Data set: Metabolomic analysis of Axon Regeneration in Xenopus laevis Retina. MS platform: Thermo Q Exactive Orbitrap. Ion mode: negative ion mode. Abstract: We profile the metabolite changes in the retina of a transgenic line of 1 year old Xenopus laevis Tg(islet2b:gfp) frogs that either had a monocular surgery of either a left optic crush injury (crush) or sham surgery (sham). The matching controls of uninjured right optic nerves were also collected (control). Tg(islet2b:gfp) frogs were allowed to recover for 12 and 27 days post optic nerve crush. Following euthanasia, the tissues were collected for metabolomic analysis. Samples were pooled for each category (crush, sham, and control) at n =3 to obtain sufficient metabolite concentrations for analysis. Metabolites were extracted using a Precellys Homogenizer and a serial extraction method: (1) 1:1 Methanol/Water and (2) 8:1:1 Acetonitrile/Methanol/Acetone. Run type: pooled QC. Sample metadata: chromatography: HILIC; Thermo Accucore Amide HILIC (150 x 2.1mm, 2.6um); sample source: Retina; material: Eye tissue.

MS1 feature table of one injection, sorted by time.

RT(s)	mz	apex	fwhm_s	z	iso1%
302	225.7958	1.6e4	5	-	-
302	297.8694	1.6e4	8	-	-
302	87.7236	1.5e4	4	-	-
302	258.9161	1.4e4	8	-	-
302	391.1895	1.2e4	10	-	-
302	197.8810	1.1e4	9	-	-
302	197.8372	1.1e4	9	-	-
302	199.7756	9.2e3	14	-	-
302	195.8367	8.8e3	13	-	-
302	195.7361	7.0e3	15	-	-
302	87.7246	6.9e3	9	-	-
302	131.0353	5.6e3	13	-	-
304	195.8156	4.3e4	4	-	-
304	80.9731	1.8e4	7	-	-
304	135.9701	1.4e4	6	-	-
304	199.8111	1.4e4	10	-	-
304	409.1918	1.1e4	3	-	-
304	153.9914	4.2e3	7	-	-
304	318.0876	4.1e3	5	-	-
305	118.9297	6.4e4	7	-	-
305	180.8991	5.3e4	4	-	-
305	190.9280	5.2e4	6	-	-
305	110.8980	2.9e4	4	-	-
305	120.9268	2.6e4	6	-	-
305	174.8643	1.5e4	15	-	-
305	186.9177	1.2e4	4	-	-
305	196.9466	1.1e4	10	-	-
305	130.9567	9.8e3	7	-	-
305	112.8951	6.1e3	6	-	-
306	789.4763	5.0e3	4	-	-
306	192.8628	4.1e3	8	-	-
307	208.0592	5.1e3	8	-	-
309	180.8990	6.3e4	3	-	-
309	155.8733	6.2e4	16	-	-
309	166.8325	3.5e4	4	-	-
309	173.0844	2.0e4	5	-	-
309	157.8703	1.4e4	5	-	-
309	184.8860	1.3e4	13	-	-
309	272.0092	9.3e3	15	-	-
309	246.0929	5.1e3	7	-	-
309	345.1838	5.0e3	9	-	-
309	254.1067	4.4e3	3	-	-
309	264.8613	4.2e3	4	-	-
309	325.1847	4.1e3	8	-	-
309	274.0064	4.1e3	10	-	-
310	157.8716	2.2e4	15	-	-
313	82.9706	3.5e4	3	-	-
313	89.0232	5.9e3	8	-	-
315	282.0380	6.0e3	14	-	-
316	82.9707	6.0e4	14	-	-
316	82.9529	2.5e4	8	-	-
317	102.9557	1.3e4	4	-	-
317	92.9268	4.8e3	5	-	-
319	118.9297	4.3e4	4	-	-
319	180.8990	3.5e4	16	-	-
319	190.9279	3.3e4	7	-	-
319	89.0232	1.1e4	6	-	-
319	225.0614	1.1e4	12	-	-
319	110.8979	9.9e3	14	-	-
319	130.9567	8.0e3	4	-	-
319	202.8917	6.2e3	6	-	-
319	179.0555	4.7e3	13	-	-
319	262.1200	4.3e3	4	-	-
320	123.9010	5.6e4	6	-	-
320	215.0325	2.6e4	5	1	12
320	159.8686	5.4e3	9	-	-
320	293.0494	5.1e3	10	-	-
323	164.8354	7.4e4	6	-	-
323	158.8459	1.5e4	10	-	-
323	212.9206	1.2e4	10	-	-
323	166.8324	8.4e3	7	-	-
323	163.8387	5.8e3	5	-	-
325	134.8650	7.3e4	3	-	-
325	180.9724	1.8e4	8	-	-
325	180.8990	1.1e4	3	-	-
325	105.0181	4.2e3	3	-	-
328	160.8413	6.7e4	4	-	-
329	162.8383	8.1e4	7	-	-
329	104.9527	6.7e3	4	-	-
333	180.9724	7.4e4	5	1	4
333	124.0063	6.2e4	6	-	-
333	102.9556	3.9e4	5	-	-
333	248.9605	3.1e4	13	-	-
333	190.9279	3.1e4	4	-	-
333	132.8668	3.0e4	4	-	-
333	196.9465	2.9e4	7	-	-
333	170.9435	1.8e4	6	-	-
333	92.0058	1.8e4	7	-	-
333	221.0527	1.7e4	7	-	-
333	264.9347	1.6e4	6	-	-
333	238.9316	1.3e4	9	-	-
333	191.9943	1.2e4	9	-	-
333	225.0614	1.2e4	6	-	-
333	231.0816	1.2e4	6	-	-
333	258.9160	1.0e4	5	-	-
333	127.0002	9.4e3	14	-	-
333	254.9057	9.4e3	6	-	-
333	186.9176	8.7e3	10	-	-
333	137.0082	8.3e3	9	-	-
333	332.9221	8.0e3	4	-	-
